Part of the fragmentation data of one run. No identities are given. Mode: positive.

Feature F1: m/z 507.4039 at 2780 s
idx	ProductMz	height [%]
1	123.155	2
2	225.185	2
3	267.329	2
4	309.386	3
5	321.364	2
6	329.399	9
7	349.269	2
8	391.402	3
9	395.193	3
10	419.441	3
11	420.378	4
12	445.331	2
13	447.455	5
14	448.489	4
15	449.408	3
16	451.314	9
17	462.455	10
18	471.544	9
19	477.421	3
20	479.486	3
21	489.466	100
22	490.574	6

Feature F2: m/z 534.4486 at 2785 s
idx	ProductMz	height [%]
1	123.151	6
2	205.223	3
3	227.203	13
4	306.278	4
5	319.360	4
6	350.308	4
7	364.361	3
8	404.446	6
9	417.301	3
10	422.402	6
11	423.210	6
12	447.321	17
13	474.521	6
14	475.858	7
15	478.478	7
16	479.314	23
17	489.432	5
18	498.677	16
19	499.980	4
20	502.541	6
21	516.479	100
22	517.460	63

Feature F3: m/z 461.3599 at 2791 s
idx	ProductMz	height [%]
1	97.100	5
2	102.984	13
3	109.101	7
4	120.995	53
5	121.101	4
6	123.118	3
7	125.095	3
8	135.079	4
9	137.132	3
10	149.023	100
11	149.058	4
12	167.033	7
13	196.854	3
14	216.980	2
15	216.995	2
16	219.101	8
17	225.017	3
18	274.229	3
19	344.301	2
20	399.799	3
21	405.251	2
22	405.296	3

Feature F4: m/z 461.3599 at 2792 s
idx	ProductMz	height [%]
1	83.112	9
2	85.089	29
3	99.116	26
4	120.974	15
5	123.081	4
6	141.129	47
7	149.022	10
8	155.126	26
9	167.054	15
10	191.076	27
11	209.066	24
12	219.167	4
13	289.059	38
14	293.260	5
15	303.084	20
16	307.157	100
17	321.191	83
18	404.414	3
19	405.327	9
20	415.420	4
21	443.421	40
22	444.297	9

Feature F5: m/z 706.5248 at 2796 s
idx	ProductMz	height [%]
1	124.999	2
2	184.073	100
3	185.076	23
4	186.077	11

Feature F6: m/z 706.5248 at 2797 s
idx	ProductMz	height [%]
1	184.050	100
2	185.056	26
3	186.054	11
4	688.463	4
5	689.617	2

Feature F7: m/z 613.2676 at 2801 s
idx	ProductMz	height [%]
1	239.229	35
2	340.042	16
3	557.422	2
4	593.752	1
5	594.592	3
6	596.194	100

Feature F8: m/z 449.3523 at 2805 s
idx	ProductMz	height [%]
1	99.100	29
2	100.132	15
3	109.124	5
4	123.094	6
5	137.182	3
6	141.118	100
7	142.153	80
8	143.105	20
9	149.022	8
10	150.050	6
11	151.183	8
12	289.129	40
13	290.188	88
14	291.148	93
15	307.159	11
16	308.192	37
17	309.207	42
18	375.381	3
19	391.427	22
20	393.362	3
21	413.409	10
22	431.462	63

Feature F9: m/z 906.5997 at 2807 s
idx	ProductMz	height [%]
1	255.252	3
2	283.076	19
3	284.293	6
4	287.060	8
5	429.172	3
6	493.595	4
7	601.627	6
8	625.629	11
9	647.662	100
10	648.287	2
11	665.824	3
12	700.481	4
13	721.551	5
14	746.657	3
15	788.554	4
16	826.089	3
17	830.693	3
18	848.546	3
19	871.926	8
20	872.790	3
21	888.850	12
22	889.767	11

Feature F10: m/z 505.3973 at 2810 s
idx	ProductMz	height [%]
1	123.111	3
2	151.170	5
3	177.208	6
4	219.195	4
5	237.779	8
6	303.335	4
7	319.366	4
8	333.294	4
9	355.344	7
10	377.368	9
11	379.464	9
12	405.716	3
13	442.466	5
14	449.431	16
15	459.540	9
16	469.702	18
17	485.778	4
18	486.405	3
19	487.531	100
20	488.438	8
21	489.234	6
22	497.050	27

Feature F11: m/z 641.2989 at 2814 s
idx	ProductMz	height [%]
1	227.165	2
2	314.381	3
3	341.280	3
4	355.372	5
5	359.322	3
6	371.244	2
7	457.440	3
8	466.255	2
9	500.521	7
10	517.435	4
11	529.263	9
12	565.540	5
13	581.768	3
14	583.554	7
15	584.901	5
16	585.517	100
17	595.462	3
18	597.518	2
19	603.808	2
20	606.613	5
21	623.440	36
22	624.367	46

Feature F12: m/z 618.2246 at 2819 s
idx	ProductMz	height [%]
1	279.273	9
2	281.332	7
3	297.229	11
4	308.139	13
5	349.379	9
6	361.302	7
7	542.383	6
8	543.602	10
9	555.053	7
10	558.483	10
11	559.542	10
12	560.521	8
13	561.622	9
14	562.492	25
15	571.864	13
16	573.546	8
17	581.632	8
18	582.621	8
19	583.533	11
20	599.564	63
21	600.486	100
22	601.401	26

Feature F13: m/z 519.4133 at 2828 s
idx	ProductMz	height [%]
1	123.109	4
2	151.137	7
3	179.173	3
4	207.124	3
5	251.241	3
6	265.191	6
7	293.334	3
8	309.294	2
9	321.390	3
10	335.235	3
11	361.324	3
12	407.285	3
13	419.237	2
14	431.419	2
15	461.421	3
16	463.287	31
17	473.553	5
18	474.392	2
19	475.398	3
20	483.421	7
21	501.446	100
22	502.469	3

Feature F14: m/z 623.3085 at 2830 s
idx	ProductMz	height [%]
1	249.271	3
2	267.261	39
3	321.990	25
4	567.455	11
5	604.427	3
6	606.225	100

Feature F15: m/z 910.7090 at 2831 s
idx	ProductMz	height [%]
1	127.083	2
2	133.085	4
3	143.004	3
4	162.091	3
5	184.073	4
6	225.076	2
7	227.200	5
8	255.231	12
9	283.018	100
10	283.262	20
11	284.021	14
12	311.292	10
13	504.052	2
14	583.955	2
15	608.195	3
16	608.632	3
17	628.531	7
18	629.550	3
19	650.519	13

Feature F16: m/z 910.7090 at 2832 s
idx	ProductMz	height [%]
1	227.190	4
2	255.218	15
3	283.059	59
4	284.190	10
5	311.381	12
6	605.457	3
7	626.467	3
8	627.508	3
9	628.795	13
10	629.629	8
11	649.659	20
12	650.555	100
13	651.571	91
14	669.621	5
15	722.030	3
16	725.769	6
17	788.526	3
18	849.405	3
19	875.765	6
20	880.642	25
21	892.789	10
22	893.813	19

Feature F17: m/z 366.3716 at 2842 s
idx	ProductMz	height [%]
1	95.085	9
2	97.101	15
3	100.075	4
4	109.101	8
5	111.116	12
6	114.091	8
7	121.101	6
8	123.116	6
9	125.132	4
10	128.107	7
11	135.117	9
12	139.111	4
13	142.122	5
14	149.132	9
15	156.137	4
16	163.148	6
17	184.169	4
18	198.185	5
19	226.216	4
20	331.335	21
21	349.346	25
22	366.375	100

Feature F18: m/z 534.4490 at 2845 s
idx	ProductMz	height [%]
1	123.143	7
2	204.759	4
3	268.206	9
4	276.850	4
5	311.115	4
6	379.350	4
7	422.330	4
8	423.225	8
9	447.414	14
10	448.494	4
11	474.456	4
12	476.550	9
13	479.426	18
14	488.739	7
15	489.447	5
16	490.334	5
17	492.592	5
18	498.551	19
19	499.386	6
20	503.833	4
21	516.539	100
22	517.463	25

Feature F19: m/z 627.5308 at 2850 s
idx	ProductMz	height [%]
1	171.139	1
2	203.193	4
3	269.230	6
4	271.258	2
5	287.302	1
6	314.332	3
7	339.334	15
8	341.344	100
9	343.114	2
10	395.355	1
11	571.365	1
12	609.565	2
13	610.413	1

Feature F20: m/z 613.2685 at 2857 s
idx	ProductMz	height [%]
1	239.220	38
2	340.026	20
3	594.066	3
4	595.429	15
5	596.261	100

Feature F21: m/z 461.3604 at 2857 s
idx	ProductMz	height [%]
1	83.095	14
2	85.114	48
3	97.120	4
4	99.116	46
5	113.085	4
6	120.973	3
7	141.119	100
8	149.006	11
9	155.108	56
10	167.071	3
11	191.129	5
12	209.102	5
13	287.278	2
14	289.098	93
15	302.153	7
16	303.147	75
17	306.199	2
18	307.205	62
19	321.178	57
20	405.357	2
21	443.360	5

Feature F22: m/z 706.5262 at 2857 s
idx	ProductMz	height [%]
1	124.999	3
2	184.073	100
3	185.076	24
4	186.077	10

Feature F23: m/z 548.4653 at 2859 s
idx	ProductMz	height [%]
1	210.242	6
2	225.191	9
3	227.246	5
4	300.342	7
5	313.350	7
6	348.342	4
7	362.423	4
8	437.094	5
9	457.390	32
10	473.549	10
11	488.508	6
12	492.198	9
13	493.382	55
14	495.447	5
15	502.586	9
16	503.545	6
17	507.359	6
18	512.612	10
19	513.529	9
20	520.658	7
21	530.546	100
22	531.567	72

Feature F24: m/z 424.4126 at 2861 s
idx	ProductMz	height [%]
1	111.076	3
2	123.151	5
3	153.142	4
4	205.194	4
5	224.199	4
6	270.295	13
7	284.348	11
8	310.265	3
9	338.233	4
10	340.364	10
11	365.437	17
12	368.088	17
13	369.144	46
14	369.816	4
15	379.455	4
16	382.473	12
17	383.362	5
18	389.432	6
19	394.429	3
20	396.467	17
21	406.388	99
22	407.376	100

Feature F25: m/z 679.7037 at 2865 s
idx	ProductMz	height [%]
1	124.999	2
2	140.143	1
3	184.073	100
4	185.076	19
5	186.077	3
6	340.356	21
7	423.320	2

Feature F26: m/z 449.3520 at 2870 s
idx	ProductMz	height [%]
1	85.095	34
2	86.096	16
3	99.069	23
4	123.139	4
5	137.049	2
6	141.108	89
7	142.118	77
8	143.188	18
9	149.087	12
10	150.032	6
11	151.054	6
12	289.081	42
13	290.189	97
14	291.164	100
15	307.198	9
16	308.167	19
17	309.183	26
18	391.473	14
19	393.410	3
20	407.465	3
21	413.427	6
22	431.352	51

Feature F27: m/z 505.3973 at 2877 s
idx	ProductMz	height [%]
1	137.146	4
2	191.222	5
3	193.194	4
4	199.196	5
5	207.171	4
6	238.176	5
7	265.311	4
8	335.362	8
9	341.321	4
10	375.451	3
11	384.467	6
12	417.260	4
13	431.445	6
14	445.449	9
15	447.488	3
16	449.489	17
17	459.446	13
18	463.409	4
19	487.504	100
20	488.491	30
21	489.495	6
22	497.346	8

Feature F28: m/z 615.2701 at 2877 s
idx	ProductMz	height [%]
1	240.276	3
2	340.214	3
3	341.229	5
4	342.149	7
5	485.357	1
6	489.280	1
7	500.116	1
8	587.675	3
9	597.220	15
10	598.256	100

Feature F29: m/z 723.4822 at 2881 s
idx	ProductMz	height [%]
1	109.100	3
2	116.913	3
3	146.981	8
4	148.069	2
5	169.122	3
6	184.073	100
7	185.076	25
8	186.077	11
9	192.155	2
10	193.186	3
11	249.122	2
12	309.277	7
13	340.321	4
14	401.985	2
15	434.491	2
16	530.003	3
17	540.473	85
18	589.444	2
19	590.108	2
20	664.465	32
21	699.991	2
22	710.025	3

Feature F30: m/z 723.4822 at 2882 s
idx	ProductMz	height [%]
1	184.077	17
2	185.150	3
3	186.109	3
4	309.378	2
5	364.386	4
6	365.393	2
7	463.380	2
8	538.567	11
9	540.712	3
10	620.919	2
11	647.609	3
12	649.599	2
13	660.065	2
14	661.128	2
15	664.534	100
16	665.632	6
17	667.480	2
18	678.588	2
19	679.540	2
20	691.644	2
21	705.572	14
22	706.662	16

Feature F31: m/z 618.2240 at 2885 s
idx	ProductMz	height [%]
1	279.241	6
2	341.273	17
3	347.387	6
4	360.150	6
5	531.056	6
6	543.478	7
7	555.400	6
8	558.475	6
9	559.543	13
10	560.838	9
11	561.834	9
12	562.678	7
13	572.626	11
14	573.485	10
15	581.796	7
16	582.752	10
17	583.459	18
18	590.666	6
19	599.580	84
20	600.563	100
21	601.437	35
22	608.455	12

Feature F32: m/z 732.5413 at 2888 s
idx	ProductMz	height [%]
1	184.048	100
2	185.029	26
3	186.025	10
4	227.187	5
5	255.207	9
6	715.503	13

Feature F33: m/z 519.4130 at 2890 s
idx	ProductMz	height [%]
1	109.109	3
2	151.139	7
3	235.253	3
4	237.233	3
5	321.299	3
6	351.259	4
7	363.248	4
8	407.339	4
9	417.385	2
10	419.433	3
11	443.438	4
12	445.420	3
13	459.426	4
14	461.494	5
15	463.290	39
16	464.201	3
17	473.538	5
18	475.483	3
19	483.458	8
20	501.527	100
21	502.532	5
22	503.247	3

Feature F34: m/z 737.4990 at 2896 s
idx	ProductMz	height [%]
1	109.100	1
2	184.073	40
3	185.076	6
4	199.168	6
5	200.172	2
6	227.200	100
7	228.203	42
8	255.231	95
9	256.234	49
10	281.247	2
11	283.262	5
12	284.266	3
13	309.276	3
14	549.640	1
15	596.475	3
16	612.552	1
17	669.007	1
18	684.502	1

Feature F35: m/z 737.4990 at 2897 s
idx	ProductMz	height [%]
1	184.111	11
2	185.097	3
3	199.154	3
4	227.189	89
5	228.257	17
6	255.217	100
7	256.191	29
8	283.336	7
9	284.345	2
10	309.375	2
11	475.412	2
12	551.554	2
13	552.545	22
14	595.574	2
15	596.500	33
16	625.647	2
17	639.467	2
18	661.581	2
19	677.653	1
20	679.568	3
21	719.565	8
22	720.683	5

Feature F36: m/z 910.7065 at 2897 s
idx	ProductMz	height [%]
1	133.085	15
2	148.973	3
3	184.073	10
4	203.053	3
5	227.199	8
6	255.231	47
7	265.008	6
8	283.018	100
9	283.262	60
10	284.021	15
11	284.267	3
12	311.293	51
13	412.189	3
14	424.686	3
15	454.420	3
16	469.197	3
17	612.571	3
18	628.536	8
19	650.517	9
20	679.457	3
21	743.267	3
22	805.592	3

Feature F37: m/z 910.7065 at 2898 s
idx	ProductMz	height [%]
1	255.210	43
2	256.249	4
3	283.156	86
4	284.180	6
5	311.294	49
6	312.384	9
7	443.472	3
8	628.635	11
9	629.695	11
10	649.667	22
11	650.604	100
12	651.645	93
13	672.067	4
14	725.728	4
15	827.327	3
16	858.391	10
17	875.869	5
18	879.153	4
19	880.849	48
20	892.983	10
21	893.986	38
22	902.318	8

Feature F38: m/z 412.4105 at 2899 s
idx	ProductMz	height [%]
1	95.133	2
2	113.142	2
3	123.078	8
4	125.163	1
5	151.093	2
6	167.165	13
7	191.173	4
8	255.171	2
9	300.351	2
10	301.298	7
11	311.333	2
12	353.333	2
13	354.334	1
14	356.282	5
15	366.407	11
16	369.332	1
17	370.345	1
18	376.349	3
19	377.412	82
20	380.446	2
21	394.479	100
22	395.427	63

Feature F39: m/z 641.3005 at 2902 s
idx	ProductMz	height [%]
1	95.085	7
2	97.101	4
3	109.101	4
4	179.131	3
5	203.222	3
6	229.097	3
7	283.980	3
8	334.125	3
9	340.005	6
10	357.142	3
11	454.542	3
12	473.282	8
13	529.342	84
14	575.661	4
15	585.404	100
16	616.880	3

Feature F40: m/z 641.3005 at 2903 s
idx	ProductMz	height [%]
1	227.128	2
2	267.060	5
3	301.269	2
4	340.149	3
5	341.349	2
6	353.311	3
7	411.303	1
8	500.519	1
9	501.575	1
10	529.427	5
11	539.655	3
12	563.445	1
13	567.560	1
14	581.547	2
15	583.609	5
16	585.398	100
17	586.270	1
18	591.470	1
19	596.486	3
20	605.567	1
21	623.513	16
22	624.381	20

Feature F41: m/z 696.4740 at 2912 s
idx	ProductMz	height [%]
1	584.449	2
2	622.532	2
3	633.563	3
4	639.528	2
5	640.453	16
6	648.502	26
7	679.449	100
8	680.079	3

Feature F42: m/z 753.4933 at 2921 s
idx	ProductMz	height [%]
1	114.998	2
2	146.981	60
3	184.073	100
4	185.076	13
5	236.854	2
6	309.277	3
7	317.973	3
8	326.810	2
9	429.973	2
10	442.112	2
11	462.306	2
12	516.470	2
13	547.467	9
14	548.474	25
15	569.451	35
16	570.455	72
17	615.903	2
18	630.458	2
19	655.818	3
20	672.420	3
21	693.443	19
22	694.447	48

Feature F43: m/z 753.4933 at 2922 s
idx	ProductMz	height [%]
1	184.072	6
2	309.363	3
3	361.388	2
4	362.365	2
5	365.250	2
6	379.281	4
7	390.453	2
8	569.464	4
9	570.550	15
10	594.695	2
11	612.504	6
12	666.629	2
13	677.581	2
14	679.416	2
15	682.561	2
16	693.510	22
17	694.488	100
18	695.573	4
19	734.787	2
20	735.651	6
21	736.402	8
22	742.181	2

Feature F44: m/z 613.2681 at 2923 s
idx	ProductMz	height [%]
1	137.142	1
2	239.274	40
3	340.005	19
4	594.341	3
5	595.596	18
6	596.312	100

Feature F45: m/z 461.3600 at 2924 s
idx	ProductMz	height [%]
1	83.080	5
2	85.113	38
3	99.118	39
4	113.097	6
5	141.113	66
6	149.059	5
7	155.109	59
8	167.096	2
9	287.292	2
10	289.117	100
11	303.131	73
12	307.175	31
13	321.195	20

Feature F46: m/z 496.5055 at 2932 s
idx	ProductMz	height [%]
1	137.146	1
2	163.158	1
3	207.141	2
4	283.237	3
5	309.332	1
6	353.302	1
7	384.396	1
8	433.511	1
9	439.462	2
10	440.287	18
11	441.322	4
12	449.542	1
13	450.501	1
14	451.543	4
15	461.263	4
16	478.476	30
17	479.447	100

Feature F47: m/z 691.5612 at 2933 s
idx	ProductMz	height [%]
1	125.000	2
2	184.073	100
3	185.076	28
4	186.077	12

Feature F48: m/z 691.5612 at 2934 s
idx	ProductMz	height [%]
1	184.030	100
2	185.044	26
3	186.033	10
4	673.642	14

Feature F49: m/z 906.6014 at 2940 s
idx	ProductMz	height [%]
1	283.078	49
2	284.340	18
3	309.364	66
4	429.053	17
5	520.655	13
6	539.395	18
7	625.512	29
8	646.654	17
9	647.582	100
10	679.261	13
11	721.839	14
12	733.855	16
13	764.632	15
14	809.647	20
15	830.744	15
16	843.664	15
17	868.111	15
18	871.125	24
19	871.858	13
20	879.767	23
21	888.567	60
22	889.666	65

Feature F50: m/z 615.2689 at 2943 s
idx	ProductMz	height [%]
1	239.213	24
2	339.991	3
3	341.116	5
4	342.066	11
5	594.999	1
6	596.159	4
7	597.427	18
8	598.276	100

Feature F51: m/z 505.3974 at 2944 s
idx	ProductMz	height [%]
1	123.167	7
2	167.040	3
3	225.134	5
4	253.264	3
5	263.299	3
6	306.374	5
7	307.231	5
8	337.380	5
9	393.433	4
10	425.313	4
11	431.460	8
12	436.026	5
13	446.468	4
14	448.473	11
15	449.425	24
16	459.668	4
17	468.949	4
18	473.559	4
19	487.500	100
20	496.957	4
21	497.559	3
22	498.972	3

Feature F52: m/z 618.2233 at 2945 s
idx	ProductMz	height [%]
1	265.312	6
2	279.273	8
3	309.331	15
4	343.255	6
5	353.242	6
6	491.980	7
7	503.407	6
8	506.530	9
9	520.692	7
10	557.555	11
11	558.490	12
12	559.574	19
13	560.495	23
14	561.376	9
15	571.614	7
16	573.449	8
17	581.467	18
18	582.614	7
19	583.478	9
20	599.548	100
21	600.549	89
22	601.284	27

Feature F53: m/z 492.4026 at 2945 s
idx	ProductMz	height [%]
1	437.271	5
2	445.864	1
3	447.323	100
4	447.978	3
5	474.508	13
6	475.413	1

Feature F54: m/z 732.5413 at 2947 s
idx	ProductMz	height [%]
1	184.056	100
2	185.028	27
3	186.058	11
4	715.679	2

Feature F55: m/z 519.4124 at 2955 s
idx	ProductMz	height [%]
1	123.143	4
2	151.184	4
3	238.135	3
4	251.288	3
5	373.428	2
6	377.341	4
7	379.434	2
8	389.290	3
9	405.381	3
10	407.421	2
11	432.439	3
12	443.479	2
13	445.456	2
14	457.504	2
15	461.499	6
16	463.403	17
17	473.430	6
18	474.429	3
19	477.378	4
20	483.494	11
21	501.580	100
22	502.490	5

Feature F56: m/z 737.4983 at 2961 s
idx	ProductMz	height [%]
1	184.073	19
2	281.256	2
3	311.317	10
4	379.284	3
5	465.375	4
6	482.436	36
7	483.413	36
8	551.763	18
9	552.589	93
10	577.896	3
11	595.629	8
12	596.609	100
13	597.530	2
14	639.633	8
15	661.577	25
16	677.763	4
17	678.683	17
18	679.657	13
19	694.918	3
20	702.906	2
21	719.589	15
22	720.552	13

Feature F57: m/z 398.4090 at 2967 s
idx	ProductMz	height [%]
1	118.102	3
2	125.134	4
3	147.047	4
4	219.118	4
5	225.163	3
6	295.183	3
7	326.379	7
8	342.329	4
9	354.373	10
10	363.672	4
11	368.387	15
12	370.403	100
13	380.387	64

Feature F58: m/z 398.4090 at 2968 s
idx	ProductMz	height [%]
1	113.082	3
2	125.145	2
3	193.107	2
4	199.162	4
5	299.061	35
6	300.332	6
7	320.797	3
8	327.402	9
9	328.362	4
10	338.411	12
11	341.344	2
12	342.423	8
13	343.372	3
14	352.419	6
15	354.430	12
16	356.393	9
17	366.151	2
18	368.447	13
19	370.423	85
20	371.417	10
21	380.423	100
22	381.357	25

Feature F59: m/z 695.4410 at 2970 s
idx	ProductMz	height [%]
1	184.073	100
2	185.076	37
3	186.077	25
4	193.158	8
5	221.153	39
6	307.108	21
7	347.176	7
8	363.171	79
9	403.202	8
10	419.234	19
11	471.191	31
12	479.232	9
13	480.238	6
14	499.259	8
15	509.243	10
16	527.254	48
17	535.294	17
18	555.321	6
19	583.316	59
20	591.359	12
21	639.380	22
22	647.419	7

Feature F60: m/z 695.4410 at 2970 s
idx	ProductMz	height [%]
1	184.032	3
2	185.166	2
3	186.092	1
4	363.211	4
5	419.324	10
6	475.305	13
7	565.338	3
8	583.386	10
9	591.561	1
10	593.436	1
11	611.403	1
12	621.526	5
13	639.457	100
14	647.523	66
15	650.475	1
16	661.344	2
17	677.665	7

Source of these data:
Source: Homo sapiens
Acquired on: LTQ Orbitrap Velos
Run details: time: 0 h; material: primary human microvascular endothelial cells; treatment: icMERS-CoV infection; method: lipidomics, positive mode, HSS T3 column, LTQ Orbitrap Velos; extract: MPLEx chloroform phase (lipids)
Dataset: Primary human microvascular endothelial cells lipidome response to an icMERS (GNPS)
